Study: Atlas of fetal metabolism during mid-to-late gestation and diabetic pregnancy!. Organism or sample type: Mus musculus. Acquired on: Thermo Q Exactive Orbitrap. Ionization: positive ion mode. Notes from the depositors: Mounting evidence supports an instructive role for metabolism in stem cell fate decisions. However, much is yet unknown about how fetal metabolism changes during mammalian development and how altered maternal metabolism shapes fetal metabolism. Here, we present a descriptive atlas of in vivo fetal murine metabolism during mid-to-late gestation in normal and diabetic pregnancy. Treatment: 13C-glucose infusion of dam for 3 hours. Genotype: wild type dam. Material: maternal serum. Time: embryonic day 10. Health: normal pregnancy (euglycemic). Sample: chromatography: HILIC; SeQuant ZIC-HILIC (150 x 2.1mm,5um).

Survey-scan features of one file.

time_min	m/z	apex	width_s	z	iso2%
22.92	156.1380	1.6e4	30	-	-
22.92	174.1485	1.5e4	20	-	-
22.92	232.1901	1.4e4	17	-	-
22.92	201.1845	1.4e4	20	-	-
22.92	146.1171	1.3e4	30	-	-
22.92	188.1642	1.2e4	47	-	-
22.92	681.9920	1.2e4	23	-	-
22.92	268.1898	1.2e4	13	-	-
22.92	445.1633	1.0e4	27	-	-
22.92	218.9356	9.5e3	24	-	-
22.98	237.1954	2.4e5	20	1	-
22.98	238.1794	1.0e5	20	-	-
22.98	250.1793	9.5e4	20	1	-
22.98	158.1536	8.4e4	20	-	-
22.98	224.2002	7.0e4	17	-	-
22.98	330.1687	6.3e4	20	1	-
22.98	228.2315	6.1e4	17	-	-
22.98	272.2575	5.5e4	17	-	-
22.98	186.1848	3.5e4	17	-	-
22.98	231.1156	2.8e4	40	-	-
22.98	225.1954	2.8e4	20	-	-
22.98	447.9123	2.7e4	17	-	-
22.98	211.1688	2.3e4	23	-	-
22.98	300.2885	2.3e4	17	-	-
22.98	198.1848	2.2e4	17	-	-
22.98	251.1747	2.0e4	17	-	-
22.98	256.2263	1.8e4	17	-	-
22.98	226.1793	1.6e4	17	-	-
22.98	91.0538	1.6e4	23	-	-
22.98	165.1019	1.6e4	20	-	-
22.98	163.0749	1.3e4	30	-	-
22.98	335.1563	7.7e3	65	-	-
23.03	249.1953	1.8e5	20	1	-
23.03	256.2626	1.0e5	20	1	-
23.03	338.3403	5.3e4	20	1	-
23.03	200.2004	5.0e4	17	-	-
23.03	236.0728	5.0e4	27	-	-
23.03	172.1691	4.9e4	17	-	-
23.03	210.1848	4.5e4	17	-	-
23.03	220.1689	4.1e4	13	-	-
23.03	180.1014	3.0e4	27	-	-
23.03	181.1330	2.9e4	16	-	-
23.03	151.0862	2.9e4	23	-	-
23.03	214.2159	2.4e4	13	-	-
23.03	241.0850	2.2e4	23	-	-
23.03	433.3553	2.1e4	20	-	-
23.03	242.2468	2.1e4	13	-	-
23.03	226.1218	1.9e4	16	-	-
23.03	223.1798	1.8e4	13	-	-
23.03	222.1844	1.8e4	13	-	-
23.03	144.1380	1.8e4	37	-	-
23.03	154.1222	1.5e4	23	-	-
23.03	194.1535	1.4e4	17	-	-
23.03	230.1169	1.2e4	20	-	-
23.03	170.1535	1.1e4	30	-	-
23.03	168.1378	9.2e3	170	-	-
23.09	169.1331	6.9e4	24	-	-
23.09	284.1957	3.7e4	328	-	-
23.09	236.2001	1.9e4	13	-	-
23.09	162.0909	1.8e4	20	-	-
23.09	245.2004	1.5e4	13	-	-
23.09	250.9869	1.3e4	13	-	-
23.09	122.0963	1.3e4	20	-	-
23.09	237.2318	1.2e4	13	-	-
23.09	179.1174	1.1e4	31	-	-
23.09	250.1903	8.7e3	17	-	-
23.14	220.1324	8.2e4	20	-	-
23.14	202.1221	7.2e4	20	-	-
23.14	195.1851	2.5e4	17	-	-
23.14	181.1693	2.3e4	17	-	-
23.14	212.1306	1.8e4	28	-	-
23.14	139.1226	1.4e4	20	-	-
23.14	219.1485	1.1e4	63	-	-
23.14	147.0760	1.0e4	99	-	-
23.14	195.1125	1.0e4	24	-	-
23.20	246.2419	2.4e5	20	1	-
23.20	315.0784	1.1e5	31	1	-
23.20	158.0960	3.8e4	20	-	-
23.20	331.0433	3.0e4	24	-	-
23.20	293.0966	2.0e4	56	-	-
23.20	226.1584	1.9e4	17	-	-
23.20	198.0908	1.5e4	14	-	-
23.20	315.0662	1.4e4	17	-	-
23.20	175.1185	1.1e4	31	-	-
23.20	614.5693	8.0e3	49	-	-
23.20	416.8595	7.4e3	121	-	-
23.20	334.9110	7.2e3	153	-	-
23.25	122.0599	9.1e4	24	-	-
23.25	218.2107	7.5e4	20	1	-
23.25	144.0804	2.4e4	20	-	-
23.25	184.1691	1.7e4	34	-	-
23.25	156.0803	8.7e3	14	-	-
23.25	234.0903	7.1e3	28	-	-
23.25	130.0649	6.0e3	17	-	-
23.32	138.0658	2.0e4	41	-	-
23.32	198.0547	1.1e4	17	-	-
23.32	81.0174	4.9e3	170	-	-
23.37	147.0548	7.4e3	28	-	-
23.37	300.9270	5.0e3	230	-	-
23.49	212.0802	7.3e3	32	-	-
23.55	212.0112	2.0e4	29	-	-
23.55	270.3143	6.1e3	36	-	-
23.55	193.1694	4.4e3	14	-	-
23.61	151.0320	5.2e3	18	-	-
23.61	298.3456	5.0e3	39	-	-
23.61	194.1538	4.5e3	35	-	-
23.73	212.1045	1.6e4	60	-	-
23.73	212.0742	8.0e3	39	-	-
23.73	295.9715	6.6e3	227	-	-
23.73	145.9851	6.0e3	68	-	-
23.73	85.0512	4.0e3	46	-	-
23.73	209.0593	3.1e3	25	-	-
23.79	242.2832	2.3e4	53	1	-
23.79	194.9967	6.7e3	150	-	-
23.79	180.9811	4.6e3	75	-	-
23.85	347.0153	3.7e4	86	-	-
23.85	214.2521	1.7e4	64	-	-
23.85	178.9856	1.1e4	153	-	-
23.91	200.9674	4.0e3	68	-	-
24.03	111.0805	3.5e3	32	-	-
24.09	242.1742	4.0e3	71	-	-
24.09	392.9580	3.8e3	39	-	-
24.14	346.0189	5.9e4	93	-	-
24.14	346.0079	4.0e4	100	-	-
24.14	193.0013	1.6e4	149	-	-
24.14	350.0138	9.4e3	82	-	-
24.14	349.0160	9.1e3	93	-	-
24.14	368.0007	8.4e3	96	-	-
24.14	368.9974	6.9e3	75	-	-
24.14	281.2655	5.8e3	223	-	-
24.14	331.1719	5.8e3	71	-	-
24.14	536.1631	5.5e3	251	-	-
24.14	127.0751	5.5e3	72	-	-
24.14	363.0344	5.3e3	25	-	-
24.14	424.3614	5.1e3	57	-	-
24.14	244.2625	5.0e3	28	-	-
24.14	241.2155	4.9e3	60	-	-
24.14	246.1691	4.9e3	47	-	-
24.14	344.0333	4.8e3	18	-	-
24.14	138.0910	4.8e3	68	-	-
24.14	212.1090	4.7e3	46	-	-
24.14	361.2108	4.7e3	28	-	-
24.14	205.1429	4.5e3	111	-	-
24.14	265.1652	4.5e3	68	-	-
24.14	285.1795	4.4e3	42	-	-
24.14	225.1837	4.4e3	149	-	-
24.14	196.0123	4.2e3	32	-	-
24.14	208.1541	4.1e3	79	-	-
24.14	288.1945	4.0e3	46	-	-
24.14	452.3927	4.0e3	50	-	-
24.14	161.0957	3.7e3	35	-	-
24.20	237.1847	3.5e3	50	-	-
24.26	258.2052	4.0e3	82	-	-
24.32	247.2257	4.2e3	57	-	-
24.32	367.9894	3.4e3	32	-	-
24.38	137.0957	4.0e3	97	-	-
24.38	209.0593	3.9e3	25	-	-
24.56	199.1323	4.2e3	104	-	-
24.62	230.1169	3.6e3	22	-	-
24.68	200.1718	4.0e3	61	-	-
24.74	212.1047	1.5e4	64	-	-
24.74	258.2782	6.2e3	54	-	-
24.80	164.1066	3.9e3	50	-	-
24.80	147.0549	3.4e3	39	-	-
24.86	212.0902	2.4e4	29	-	-
24.86	380.3353	3.7e3	64	-	-
24.86	245.2099	3.6e3	32	-	-
24.92	171.1199	6.3e3	121	-	-
24.92	240.1348	3.3e3	22	-	-
24.98	194.1534	5.0e3	29	-	-
24.98	137.0245	3.4e3	50	-	-
25.10	141.1270	3.8e3	32	-	-
25.10	234.0904	3.8e3	18	-	-
25.16	212.0105	2.0e4	58	-	-
25.22	212.0736	8.3e3	36	-	-
25.22	143.0698	4.0e3	82	-	-
25.28	230.2470	6.5e4	39	1	-
25.28	212.1155	9.4e3	36	-	-
25.28	212.0806	7.8e3	93	-	-
25.28	409.2428	5.5e3	146	-	-
25.34	304.2986	1.2e4	50	-	-
25.34	131.1064	4.5e3	171	-	-
25.34	144.0804	3.8e3	39	-	-
25.34	148.0963	3.8e3	39	-	-
25.40	208.1619	3.6e3	28	-	-
25.40	232.1900	3.4e3	32	-	-
25.40	89.0713	3.4e3	32	-	-
25.46	171.1197	7.4e3	43	-	-
25.46	141.0654	4.8e3	128	-	-
25.46	134.0806	4.4e3	71	-	-
25.46	251.1994	4.1e3	39	-	-
25.46	408.3666	3.7e3	42	-	-
25.52	110.0714	4.7e3	53	-	-
25.57	212.1265	3.0e4	32	-	-
25.57	194.1283	4.0e3	46	-	-
25.63	179.1061	4.3e3	150	-	-
25.63	204.0859	4.2e3	53	-	-
25.69	212.0784	8.0e3	46	-	-
25.69	319.1652	4.1e3	39	-	-
25.69	138.0910	4.1e3	70	-	-
